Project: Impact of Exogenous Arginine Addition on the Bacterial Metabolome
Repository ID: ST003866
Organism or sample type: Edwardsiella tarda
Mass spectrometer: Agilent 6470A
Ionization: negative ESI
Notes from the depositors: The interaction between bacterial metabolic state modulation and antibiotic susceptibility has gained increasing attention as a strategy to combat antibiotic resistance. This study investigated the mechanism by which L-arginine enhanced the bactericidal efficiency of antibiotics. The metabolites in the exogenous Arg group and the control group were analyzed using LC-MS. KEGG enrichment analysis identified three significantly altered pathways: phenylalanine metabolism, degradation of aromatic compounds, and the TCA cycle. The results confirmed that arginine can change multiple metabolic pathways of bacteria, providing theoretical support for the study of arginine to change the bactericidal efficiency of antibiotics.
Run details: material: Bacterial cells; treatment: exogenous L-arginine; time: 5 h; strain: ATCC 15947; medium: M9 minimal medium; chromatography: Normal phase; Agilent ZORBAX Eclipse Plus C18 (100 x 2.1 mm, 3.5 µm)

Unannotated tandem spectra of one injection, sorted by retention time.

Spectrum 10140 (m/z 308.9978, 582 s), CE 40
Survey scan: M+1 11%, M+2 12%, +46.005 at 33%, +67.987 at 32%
m/z 85.9375(21); 88.9188(15); 104.9527(100); 130.9705(17); 152.1145(19); 153.9600(16); 204.9888(48); 224.9949(28); 241.0113(26); 288.9874(30); 308.9976(68).

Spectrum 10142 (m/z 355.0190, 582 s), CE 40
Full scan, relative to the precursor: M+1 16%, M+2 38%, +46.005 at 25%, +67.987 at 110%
m/z 218.2726(100); 265.2697(11); 267.2328(20); 334.9915(13).

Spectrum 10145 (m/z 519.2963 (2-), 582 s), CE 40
m/z 78.9577(9); 152.9948(23); 218.5436(9); 267.2328(100); 268.2358(8); 394.1841(2); 519.2954(11); 617.3627(3); 771.3636(12).

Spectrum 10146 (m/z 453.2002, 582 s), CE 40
m/z 78.9577(24); 112.9843(100); 152.9949(4); 171.0050(5); 180.9722(18); 219.2675(8); 223.1494(2); 248.9600(35); 255.2330(2); 256.2352(2); 316.9488(3); 453.2022(12).

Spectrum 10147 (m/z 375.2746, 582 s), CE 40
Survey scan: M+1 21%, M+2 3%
m/z 64.0230(10); 64.9353(10); 102.9556(100); 112.9838(14); 227.0492(11); 314.9859(16).

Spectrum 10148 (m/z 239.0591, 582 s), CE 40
m/z 55.9873(4); 59.9666(3); 74.9894(7); 91.0206(9); 102.9556(43); 190.9921(3); 219.0080(3); 223.0278(100); 224.0283(4).

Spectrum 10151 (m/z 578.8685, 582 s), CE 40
m/z 70.9180(3); 78.9577(41); 96.9682(5); 102.9553(8); 112.9848(5); 152.9948(100); 153.9967(3); 238.9301(5); 267.2329(45); 268.2361(4); 306.9185(3); 310.0705(6); 399.4142(2); 464.2769(13).

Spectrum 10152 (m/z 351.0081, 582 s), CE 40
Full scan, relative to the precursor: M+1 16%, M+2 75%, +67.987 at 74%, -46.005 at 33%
m/z 53.6588(10); 73.4865(12); 77.3832(10); 112.0563(13); 115.2941(10); 142.4359(12); 218.6906(29); 218.7172(100).

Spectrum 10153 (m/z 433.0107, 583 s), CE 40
m/z 66.3482(14); 72.7469(13); 73.4711(14); 80.5261(15); 101.5186(14); 200.4077(16); 218.2542(100); 218.2813(48); 265.2182(29); 420.9989(15).

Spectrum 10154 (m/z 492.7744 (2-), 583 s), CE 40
m/z 78.9577(7); 152.9948(15); 224.0327(3); 227.2009(11); 267.2328(100); 268.2362(7); 281.2481(4); 295.2632(9).

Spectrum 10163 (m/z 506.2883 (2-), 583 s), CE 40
m/z 78.9580(24); 152.9947(70); 253.2172(38); 254.2206(12); 255.2316(52); 267.2327(100); 268.2380(14); 281.2491(11); 303.4619(16); 355.6717(11); 359.1294(10); 489.2542(10); 506.2873(47); 694.5196(13).

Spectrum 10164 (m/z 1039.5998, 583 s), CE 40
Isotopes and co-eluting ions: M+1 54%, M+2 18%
m/z 78.9578(77); 96.9686(8); 152.9948(93); 175.0752(6); 190.0993(7); 247.1698(11); 267.2329(100); 268.2364(5); 291.1605(11); 573.3115(3); 809.5622(4); 986.1600(4); 1007.5759(56); 1008.5855(11).

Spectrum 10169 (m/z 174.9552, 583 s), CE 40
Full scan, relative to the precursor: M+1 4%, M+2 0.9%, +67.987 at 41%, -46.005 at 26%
m/z 118.9650(35); 146.9602(100); 160.9757(7); 174.9552(14).

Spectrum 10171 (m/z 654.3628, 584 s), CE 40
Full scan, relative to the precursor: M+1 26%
m/z 69.9060(10); 78.9578(21); 89.9105(11); 138.1769(9); 152.9946(39); 196.0367(12); 203.2024(12); 219.9221(35); 219.9494(33); 295.2641(100); 492.3143(21); 654.3646(35).

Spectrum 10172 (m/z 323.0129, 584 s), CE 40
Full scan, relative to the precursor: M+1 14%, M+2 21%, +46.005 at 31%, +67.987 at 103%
m/z 90.1036(13); 178.9924(13); 198.9996(14); 218.2566(100); 219.0058(12); 240.7634(13); 244.9579(11); 302.9869(13).

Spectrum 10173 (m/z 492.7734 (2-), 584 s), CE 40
m/z 78.9577(7); 152.9948(14); 224.0321(3); 227.2009(10); 267.2329(100); 268.2364(8); 281.2479(2); 295.2639(9).

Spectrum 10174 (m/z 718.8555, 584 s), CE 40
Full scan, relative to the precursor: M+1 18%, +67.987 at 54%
m/z 80.8702(7); 146.9603(22); 152.9946(9); 174.9551(55); 218.1865(100); 242.9431(19); 280.3068(8); 310.9322(13); 331.8943(8); 378.9185(10); 448.0039(9); 621.8104(9).

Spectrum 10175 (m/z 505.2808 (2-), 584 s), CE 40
m/z 76.3529(11); 78.9575(17); 152.9948(42); 184.3422(13); 219.3477(100); 253.2166(50); 267.2334(69); 273.4404(13); 422.1388(13); 445.3500(14); 485.0008(19); 505.2809(24); 705.7610(15).

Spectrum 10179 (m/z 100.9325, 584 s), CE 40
m/z 57.0333(1); 66.0938(1); 85.9996(5); 100.9323(100).

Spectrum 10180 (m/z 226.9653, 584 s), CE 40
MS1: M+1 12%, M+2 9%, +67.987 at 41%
m/z 70.9979(5); 86.9928(8); 92.9945(4); 102.9874(15); 114.9874(21); 130.9824(88); 131.9840(6); 142.9915(5); 158.9775(100); 159.0066(4); 159.9778(3); 162.9977(4); 206.9870(4); 221.1780(11).

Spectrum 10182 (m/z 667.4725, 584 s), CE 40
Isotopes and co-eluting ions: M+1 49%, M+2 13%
m/z 69.0345(2); 100.9323(26); 115.9195(100); 116.9194(3); 130.9429(49); 183.2319(2); 187.1360(2); 568.3237(3).

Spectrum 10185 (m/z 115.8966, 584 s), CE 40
m/z 99.9246(100); 100.9249(5).

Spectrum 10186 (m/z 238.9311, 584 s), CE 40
m/z 74.9893(3); 91.0211(8); 102.9555(38); 223.0277(100).

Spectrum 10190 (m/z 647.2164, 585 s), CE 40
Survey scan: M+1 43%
m/z 78.9577(100); 102.9557(25); 110.9745(21); 112.9847(11); 152.9953(9); 194.9139(9); 208.9303(19); 233.9623(30); 267.2322(13); 268.2366(16); 306.9187(10); 307.9990(92); 326.0086(16); 351.9883(60).

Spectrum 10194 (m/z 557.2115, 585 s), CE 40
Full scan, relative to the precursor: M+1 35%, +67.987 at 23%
m/z 78.9577(40); 122.8867(19); 148.9560(19); 152.9949(62); 218.7483(44); 218.7741(100); 253.2173(88); 421.2392(38).

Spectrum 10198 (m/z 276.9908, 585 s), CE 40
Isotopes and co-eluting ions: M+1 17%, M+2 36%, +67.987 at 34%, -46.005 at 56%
m/z 58.0426(39); 74.9200(39); 152.0443(39); 157.1871(37); 168.8483(39); 192.9891(100); 209.0034(59); 224.8105(66); 224.8322(45); 228.9892(56); 236.9962(87); 256.9814(99); 276.9867(76).

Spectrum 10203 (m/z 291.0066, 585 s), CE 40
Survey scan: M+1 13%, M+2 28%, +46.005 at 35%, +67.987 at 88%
m/z 86.9851(34); 112.9839(100); 154.9718(33); 166.9918(69); 186.9977(88); 204.9880(33); 207.0052(34); 239.9250(32); 250.9941(53); 271.0000(64).

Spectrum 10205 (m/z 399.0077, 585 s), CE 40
m/z 107.7861(20); 115.6581(20); 148.9173(19); 220.8447(100).

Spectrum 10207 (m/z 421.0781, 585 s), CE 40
m/z 78.9578(24); 96.9683(2); 110.9840(6); 152.9949(42); 167.0105(7); 185.0215(3); 253.2172(100); 254.2209(2).

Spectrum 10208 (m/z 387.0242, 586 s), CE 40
m/z 74.9034(43); 112.9844(100); 137.0975(50); 169.0085(54); 204.0283(66); 263.0109(63); 366.9856(56).
